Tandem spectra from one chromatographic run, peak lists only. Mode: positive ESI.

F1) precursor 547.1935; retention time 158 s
strong (>30%): 337.1022
medium (5-30%): 339.1144 338.1106 233.0784
weak (<5%): 387.1444 337.0302 291.1243 267.1514 249.0635 163.0442

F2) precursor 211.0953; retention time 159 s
strong (>30%): 211.0924 149.0604
medium (5-30%): 197.0036 195.1383 195.0919 193.1219 192.1079 167.0674 150.0631 105.0290

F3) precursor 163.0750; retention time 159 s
strong (>30%): 163.0719 105.0335
medium (5-30%): 159.0593

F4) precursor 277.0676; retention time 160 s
strong (>30%): 277.0692 255.0790
medium (5-30%): 249.0626 249.0394 231.1255 223.0554 199.0990 189.0501 181.0248 161.0885

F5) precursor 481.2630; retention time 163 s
strong (>30%): 321.1765 285.1165 261.1086 249.0770 219.1015 214.0555 207.0970 205.0893 197.1038 145.0466

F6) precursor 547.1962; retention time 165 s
strong (>30%): 337.1036
medium (5-30%): 338.1083 234.0905 233.0775
weak (<5%): 339.1447 339.1136 181.0465

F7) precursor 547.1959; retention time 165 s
strong (>30%): 338.1093 337.1039
medium (5-30%): 234.0756 233.0775
weak (<5%): 545.2094 339.0978

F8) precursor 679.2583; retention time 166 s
strong (>30%): 365.1324 337.1008
medium (5-30%): 366.1375 338.1025
weak (<5%): 367.1367 339.1180 338.0456

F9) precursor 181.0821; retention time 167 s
strong (>30%): 181.0794
medium (5-30%): 163.0777 157.9779 131.9775 122.0625 110.0675 82.0756

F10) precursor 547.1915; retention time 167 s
strong (>30%): 337.1031
medium (5-30%): 338.1093 338.0629 233.0732
weak (<5%): 532.2039 307.1588 234.0842 119.0672

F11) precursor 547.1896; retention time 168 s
strong (>30%): 337.1060
medium (5-30%): 338.1051 233.0751
weak (<5%): 337.0281

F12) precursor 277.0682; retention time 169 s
strong (>30%): 277.0703
medium (5-30%): 275.0852 260.1571 259.1476 251.0681 225.0298 207.1379 181.1121 140.1072 123.1135

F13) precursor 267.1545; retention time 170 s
strong (>30%): 249.1102
medium (5-30%): 267.1562 265.1046 250.1078 231.1046 231.0638 204.0656 187.0704 160.0852 99.0457

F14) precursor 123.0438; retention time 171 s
strong (>30%): 123.0442 105.0336

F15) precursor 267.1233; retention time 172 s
strong (>30%): 249.1099
medium (5-30%): 250.1144 249.0494 237.1165 204.0788
weak (<5%): 220.1406 170.0599 167.0659 159.0740 152.0628

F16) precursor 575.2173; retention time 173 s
strong (>30%): 365.1353 337.1065 261.1074
medium (5-30%): 366.1350 365.0950 365.0483 363.1466 338.1017 323.1675 262.1121

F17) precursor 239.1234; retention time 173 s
strong (>30%): 239.1258 163.0763 105.0367
medium (5-30%): 223.2055 221.1594 197.1147 181.1252 167.1071 164.0567 163.0323

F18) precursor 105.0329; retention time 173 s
strong (>30%): 105.0310

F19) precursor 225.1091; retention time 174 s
strong (>30%): 225.1070 209.1545
medium (5-30%): 207.1257 183.0668 161.0915 151.1037 127.1090 109.0560 105.0242 99.0428

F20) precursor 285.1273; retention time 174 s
strong (>30%): 285.1292 139.0996
medium (5-30%): 283.1214 266.1172 249.1368 249.0796 247.2402 217.1046 197.0032 182.1587

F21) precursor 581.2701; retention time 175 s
strong (>30%): 267.1536
medium (5-30%): 338.1116 337.1057 268.1574 265.1439
weak (<5%): 268.1255 267.0786 265.1199

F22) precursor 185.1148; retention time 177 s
strong (>30%): 185.1123
medium (5-30%): 170.0359 167.1488 167.0994 164.1202 146.9631 145.0911 135.0049 107.0861
weak (<5%): 181.2073

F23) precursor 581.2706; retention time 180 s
strong (>30%): 579.2317 578.2209 267.1542
medium (5-30%): 579.1851 338.1005 337.1023 317.0582 285.1362 268.1599 265.1342

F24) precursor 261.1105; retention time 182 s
strong (>30%): 261.1123
medium (5-30%): 243.1284 197.1146
weak (<5%): 247.0985 225.0844 215.1220 214.9225 200.1170 195.0680 183.0835

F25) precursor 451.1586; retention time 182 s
strong (>30%): 451.1621
medium (5-30%): 325.1471 265.2112 229.0665 227.1114 225.1019 210.0581 196.9988 185.0819 151.0721

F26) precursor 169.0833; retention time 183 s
strong (>30%): 145.9835 123.0837 109.0232

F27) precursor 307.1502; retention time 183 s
strong (>30%): 307.1490
medium (5-30%): 305.1385 290.1313 289.0726 288.1924 271.1526 247.1025 243.0676 239.0705 149.1105

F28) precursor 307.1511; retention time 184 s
strong (>30%): 307.1520
medium (5-30%): 305.1336 305.0803 291.1640 290.1295 263.0738 235.0471 214.0946 211.0919 178.0967

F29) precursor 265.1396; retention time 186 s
strong (>30%): 265.1386
medium (5-30%): 249.1466 173.0184
weak (<5%): 249.1091 247.1228 231.0990 215.0757 203.0692 173.0616 135.0846

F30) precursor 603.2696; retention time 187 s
strong (>30%): 415.1672 245.0691
medium (5-30%): 433.1542 417.1736 416.1619 395.2009 366.1291 365.1316 263.0766 227.0603

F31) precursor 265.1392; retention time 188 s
strong (>30%): 205.0800 192.1037 187.0704 173.0654 157.0771 152.1228 151.0742 139.1079 125.0578 123.1228

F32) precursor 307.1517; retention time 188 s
strong (>30%): 307.1533
medium (5-30%): 305.1405 291.1425 289.1377 263.1517 209.1210 155.0325
weak (<5%): 287.1609 245.0378 207.0838

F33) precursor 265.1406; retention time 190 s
strong (>30%): 265.1404
medium (5-30%): 263.1237 249.1171 249.0912 247.1695 245.2350 231.1326 197.0134 133.1038 107.0355

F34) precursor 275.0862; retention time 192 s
strong (>30%): 244.1536 230.1118 219.0718 179.1098 169.0473 167.0997 162.0955 109.0527 107.0450 105.0346

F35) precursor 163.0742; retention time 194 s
strong (>30%): 163.0728
medium (5-30%): 105.0332

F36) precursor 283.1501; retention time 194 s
strong (>30%): 283.1465 265.2494 97.1048
medium (5-30%): 265.0969 191.1804 179.1117 149.0400 139.1126 117.0945 107.0490

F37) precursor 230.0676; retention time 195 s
strong (>30%): 230.0697 215.0213 197.0099 150.0630 105.0340
medium (5-30%): 216.0280 212.0998 178.9989 163.0234 160.9937

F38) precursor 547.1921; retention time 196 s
strong (>30%): 337.1023
medium (5-30%): 338.1066 233.0775 181.0476

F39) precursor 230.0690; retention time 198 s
strong (>30%): 215.0169 212.1069 207.0538 197.0029 160.9872 105.0347
medium (5-30%): 216.0211 199.0195 150.0571 149.0546

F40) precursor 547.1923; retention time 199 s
strong (>30%): 337.1038
medium (5-30%): 338.1082 233.0771

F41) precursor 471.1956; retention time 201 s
strong (>30%): 261.1072
medium (5-30%): 469.2320 283.2625 263.1253 262.1076 261.0463 259.0894 243.0399 233.0797 133.0878

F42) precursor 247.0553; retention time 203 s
strong (>30%): 247.0550
medium (5-30%): 230.1124 211.1458 204.0738 197.0109 189.1156 178.9936 175.0738 175.0018 149.0579

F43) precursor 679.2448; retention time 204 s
strong (>30%): 365.1358 337.1039
medium (5-30%): 366.1371 338.1001
weak (<5%): 367.2161 367.1467 365.1928 339.1091 161.0949

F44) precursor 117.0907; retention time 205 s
strong (>30%): 117.0933
medium (5-30%): 99.0806 89.0566 87.0446
weak (<5%): 111.9514 81.0768

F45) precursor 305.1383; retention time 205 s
strong (>30%): 305.1372
medium (5-30%): 271.0300 268.1350 251.1798 243.1549 215.0078 181.0807 163.0645 149.0998 105.0323

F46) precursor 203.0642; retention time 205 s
strong (>30%): 182.0542 175.0385 123.1167 87.0271

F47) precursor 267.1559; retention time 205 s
strong (>30%): 267.1546
medium (5-30%): 265.1390 250.1680 249.1424 224.0922 215.0098 197.0149 187.1058 161.0655 95.0513

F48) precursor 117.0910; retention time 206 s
strong (>30%): 117.0884
medium (5-30%): 99.0771

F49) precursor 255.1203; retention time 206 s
strong (>30%): 149.0589
medium (5-30%): 239.1224 173.1244 150.0654 149.0027 121.0321 106.0360 105.0347
weak (<5%): 208.1017 179.0982

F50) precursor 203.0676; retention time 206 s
strong (>30%): 203.0648
medium (5-30%): 186.0856 184.2047 160.9637 125.0855 117.0930 109.0688 105.0332

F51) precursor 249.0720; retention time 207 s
strong (>30%): 249.0707
medium (5-30%): 247.0738 220.2203 220.1926 189.9158 189.1115 144.8759 129.0499 129.0144 95.0865

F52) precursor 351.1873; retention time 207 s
strong (>30%): 349.1208 335.1831 333.2076 327.0852 309.1049 233.0726 175.1602 133.0919 110.0443 105.0087

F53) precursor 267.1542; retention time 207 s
strong (>30%): 267.1566
medium (5-30%): 265.1749 251.0701 244.0910 237.0684 207.1757 195.1013 162.0105 123.0632 105.0200

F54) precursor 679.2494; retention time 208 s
strong (>30%): 365.1342 337.1021
medium (5-30%): 366.1369 365.0555 338.1083 337.0513
weak (<5%): 366.0693

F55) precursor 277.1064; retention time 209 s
strong (>30%): 275.1491 275.0959 257.1602 253.1164 231.1027 230.9547 225.0952 212.9490 171.0768 105.0347

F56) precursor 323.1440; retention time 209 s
strong (>30%): 323.1411 321.1668
medium (5-30%): 299.0525 267.1629 263.0833 249.1482 214.9892 197.1157 181.1245 127.0579

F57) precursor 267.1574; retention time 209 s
strong (>30%): 265.1457 265.0872 251.1634 251.1111 249.1332 217.0681 217.0076 207.9832 196.9897 109.0590

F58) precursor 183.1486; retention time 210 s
strong (>30%): 177.9711 159.9544 157.1350 157.1192 156.1387 142.9423 139.0921 118.9434 107.0456 97.9686

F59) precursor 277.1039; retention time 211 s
strong (>30%): 275.2007 275.1316 260.1010 239.1448 225.0416 215.0065 183.1067 175.1102 164.0741 81.0702

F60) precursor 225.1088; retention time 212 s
strong (>30%): 208.1047 207.1363 187.1391 167.0980 154.8979 151.1127 149.1294 127.0709 105.0719 95.0517

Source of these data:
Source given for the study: environmental samples
MS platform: maXis
Material: soil swab near human cadaver
Treatment: cadaver decomposition
Method: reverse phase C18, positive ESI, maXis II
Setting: temperate forest facility
Project: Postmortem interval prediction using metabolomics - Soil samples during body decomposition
